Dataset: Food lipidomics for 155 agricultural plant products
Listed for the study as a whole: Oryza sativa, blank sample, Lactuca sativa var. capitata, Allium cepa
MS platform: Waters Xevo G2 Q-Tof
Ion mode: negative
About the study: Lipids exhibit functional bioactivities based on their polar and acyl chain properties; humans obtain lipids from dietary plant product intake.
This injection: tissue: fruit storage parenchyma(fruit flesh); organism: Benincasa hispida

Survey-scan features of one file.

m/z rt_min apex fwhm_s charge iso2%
257.822 1.92 5.1e2 5 - -
102.950 1.92 2.3e2 4 - -
261.893 1.92 5.2e2 3 - -
324.720 1.92 2.2e2 3 - -
146.966 1.93 1.9e2 7 - -
134.036 1.93 1.9e2 2 - -
199.803 1.94 4.1e2 1 - -
187.862 1.94 2.0e2 2 - -
160.844 1.94 3.4e2 4 - -
257.818 1.95 4.3e2 2 - -
297.871 1.95 3.1e2 2 - -
540.330 1.95 3.3e2 4 - -
106.043 1.95 2.1e2 3 - -
303.941 1.96 1.8e2 6 - -
162.839 1.96 3.4e2 3 - -
123.057 1.96 2.0e2 2 - -
189.862 1.97 1.7e2 2 - -
339.919 1.97 2.2e2 3 - -
305.937 1.97 2.1e2 5 - -
243.901 1.98 4.0e2 4 - -
263.891 1.98 3.3e2 4 - -
148.052 1.98 2.0e2 1 - -
223.839 1.98 1.8e2 3 - -
158.977 1.99 3.7e2 2 - -
199.806 1.99 4.8e2 4 - -
142.884 1.99 2.5e2 3 - -
245.896 1.99 2.1e2 3 - -
299.871 2.00 2.4e2 2 - -
318.723 2.00 1.8e2 3 - -
125.875 2.00 1.7e2 1 - -
453.287 2.00 4.4e2 1 - -
136.054 2.00 1.8e2 3 - -
255.818 2.01 4.0e2 2 - -
452.286 2.01 2.6e2 2 - -
137.035 2.01 1.7e2 4 - -
144.884 2.01 2.2e2 3 - -
322.717 2.01 4.2e2 9 - -
262.890 2.01 3.5e2 1 - -
214.879 2.02 3.0e2 1 - -
297.871 2.02 1.9e2 3 - -
